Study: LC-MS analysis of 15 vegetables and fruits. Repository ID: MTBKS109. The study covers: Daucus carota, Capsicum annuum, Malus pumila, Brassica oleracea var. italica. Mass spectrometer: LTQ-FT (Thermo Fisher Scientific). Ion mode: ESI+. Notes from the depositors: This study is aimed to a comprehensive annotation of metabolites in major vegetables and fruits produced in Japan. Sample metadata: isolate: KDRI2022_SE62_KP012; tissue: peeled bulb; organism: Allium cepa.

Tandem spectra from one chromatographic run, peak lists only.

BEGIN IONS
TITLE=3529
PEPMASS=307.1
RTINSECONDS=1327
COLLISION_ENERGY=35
130.0 8
178.0 7
217.0 100
269.6 3
275.6 3
298.5 7
END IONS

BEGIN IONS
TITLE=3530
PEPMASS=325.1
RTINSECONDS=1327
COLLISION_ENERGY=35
162.9 2
212.1 4
238.1 2
258.7 2
268.1 100
269.1 21
271.0 3
288.8 14
306.9 3
END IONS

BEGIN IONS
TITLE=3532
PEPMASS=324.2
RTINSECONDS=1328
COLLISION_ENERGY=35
212.1 3
268.1 100
END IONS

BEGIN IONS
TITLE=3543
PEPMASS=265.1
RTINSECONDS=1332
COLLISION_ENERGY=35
118.9 50
135.9 54
171.9 3
229.4 4
230.0 29
247.2 48
248.0 100
END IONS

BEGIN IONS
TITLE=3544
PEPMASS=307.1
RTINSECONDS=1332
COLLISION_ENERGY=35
130.0 8
178.0 7
217.0 100
242.7 2
269.7 3
275.6 3
298.5 5
END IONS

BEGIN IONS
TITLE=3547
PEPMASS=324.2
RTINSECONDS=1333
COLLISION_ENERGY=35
212.1 3
268.1 100
END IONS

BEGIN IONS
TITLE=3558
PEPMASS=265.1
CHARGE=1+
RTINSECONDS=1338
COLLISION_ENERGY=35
118.8 42
135.9 51
171.9 3
229.9 31
247.2 46
248.0 100
END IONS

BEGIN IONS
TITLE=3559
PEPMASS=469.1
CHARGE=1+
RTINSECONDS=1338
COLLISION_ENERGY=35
178.0 4
226.0 3
238.1 4
256.1 4
274.1 37
325.2 6
343.1 4
361.1 54
379.1 95
415.1 6
433.1 3
451.0 100
END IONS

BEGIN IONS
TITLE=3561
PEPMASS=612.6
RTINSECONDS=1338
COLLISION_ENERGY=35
305.5 2
315.3 2
342.2 4
355.1 84
356.3 9
409.2 5
477.8 3
483.0 2
484.0 100
513.7 6
549.5 3
576.2 5
593.9 3
595.2 40
END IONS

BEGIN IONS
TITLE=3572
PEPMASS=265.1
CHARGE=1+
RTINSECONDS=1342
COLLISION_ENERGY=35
118.9 37
135.9 46
172.0 3
230.0 34
247.1 36
247.9 100
END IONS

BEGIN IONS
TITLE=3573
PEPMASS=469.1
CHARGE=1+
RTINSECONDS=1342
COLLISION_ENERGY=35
177.9 4
238.1 6
255.9 4
274.0 31
295.2 2
325.1 4
343.2 4
361.1 48
379.1 100
384.9 2
415.1 4
433.2 4
451.1 81
END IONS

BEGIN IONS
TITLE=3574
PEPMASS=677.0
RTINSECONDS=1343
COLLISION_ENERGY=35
217.1 19
261.2 19
353.2 25
453.9 20
482.0 13
489.9 21
497.0 33
515.3 100
542.8 18
END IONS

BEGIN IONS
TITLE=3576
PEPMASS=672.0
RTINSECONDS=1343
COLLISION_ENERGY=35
365.1 9
367.1 24
439.0 6
440.0 22
489.2 4
491.0 7
495.1 9
509.0 100
510.1 7
543.2 19
598.2 20
607.2 11
652.2 9
END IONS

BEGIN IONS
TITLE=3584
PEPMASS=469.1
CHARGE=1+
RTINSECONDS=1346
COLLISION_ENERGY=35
177.8 2
238.0 7
256.0 6
274.0 42
325.2 5
343.1 3
361.1 56
379.1 100
384.9 3
415.1 4
433.0 4
451.1 97
END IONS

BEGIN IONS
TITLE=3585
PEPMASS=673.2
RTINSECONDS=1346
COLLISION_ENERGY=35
527.3 98
575.1 100
633.1 45
END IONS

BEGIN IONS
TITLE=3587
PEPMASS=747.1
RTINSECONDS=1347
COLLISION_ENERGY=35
574.2 100
END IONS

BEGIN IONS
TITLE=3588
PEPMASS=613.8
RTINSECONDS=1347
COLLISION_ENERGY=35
251.4 2
355.0 63
356.1 7
408.9 5
434.0 6
466.3 4
484.1 100
485.2 10
538.2 3
595.1 16
596.1 5
597.2 3
END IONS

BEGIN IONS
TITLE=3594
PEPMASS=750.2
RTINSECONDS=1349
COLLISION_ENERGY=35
463.1 56
525.0 56
705.7 36
729.8 100
END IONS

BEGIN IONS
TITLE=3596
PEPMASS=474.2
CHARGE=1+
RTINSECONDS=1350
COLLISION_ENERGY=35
144.9 8
162.6 10
187.2 7
273.8 9
301.5 17
307.1 18
312.2 7
340.9 15
376.0 50
390.9 17
431.9 9
433.0 15
438.2 8
439.6 35
456.1 100
456.8 40
471.4 16
END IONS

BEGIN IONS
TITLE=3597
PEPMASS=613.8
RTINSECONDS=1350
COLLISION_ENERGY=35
208.9 10
231.0 12
319.0 2
355.2 66
356.0 9
466.5 4
473.4 3
483.6 11
484.2 100
485.3 21
509.1 2
511.7 3
570.1 5
595.3 33
596.1 4
END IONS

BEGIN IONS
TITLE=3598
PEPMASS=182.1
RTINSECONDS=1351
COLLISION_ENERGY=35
136.0 26
164.1 4
164.9 100
END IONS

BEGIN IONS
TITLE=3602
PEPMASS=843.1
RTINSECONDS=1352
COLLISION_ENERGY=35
561.0 100
755.0 42
END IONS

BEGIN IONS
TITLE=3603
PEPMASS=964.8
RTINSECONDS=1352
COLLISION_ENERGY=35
802.9 100
946.0 43
END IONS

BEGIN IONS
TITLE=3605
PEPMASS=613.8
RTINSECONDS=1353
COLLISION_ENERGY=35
230.9 3
297.9 2
337.2 3
355.0 64
355.9 17
409.2 8
409.9 2
466.0 3
467.0 3
484.2 100
485.2 18
501.4 2
524.4 4
532.3 10
567.5 7
595.1 8
END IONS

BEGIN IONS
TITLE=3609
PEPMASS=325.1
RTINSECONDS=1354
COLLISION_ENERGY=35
162.9 2
212.1 3
268.1 100
269.2 23
271.0 4
288.4 4
289.0 11
307.2 3
END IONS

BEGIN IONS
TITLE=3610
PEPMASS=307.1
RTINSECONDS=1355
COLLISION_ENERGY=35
129.9 5
178.0 6
217.0 100
289.1 2
298.7 4
END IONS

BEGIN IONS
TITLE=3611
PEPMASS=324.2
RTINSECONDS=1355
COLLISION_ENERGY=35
212.1 3
268.1 100
END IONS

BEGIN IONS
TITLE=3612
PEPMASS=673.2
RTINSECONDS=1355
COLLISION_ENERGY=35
211.3 23
454.4 12
478.4 40
527.1 16
544.2 100
567.7 8
574.8 29
END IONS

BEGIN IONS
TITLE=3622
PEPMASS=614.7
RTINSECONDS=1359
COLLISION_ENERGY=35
217.3 7
222.0 12
257.0 6
308.4 5
355.1 36
355.9 19
357.2 34
379.9 29
410.0 9
423.1 14
434.3 8
452.3 30
456.1 13
464.9 14
485.0 100
486.0 51
539.6 5
552.3 5
552.9 7
596.1 52
597.2 19
612.1 13
END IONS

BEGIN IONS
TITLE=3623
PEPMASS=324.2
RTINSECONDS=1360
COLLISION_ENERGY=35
212.0 3
268.1 100
END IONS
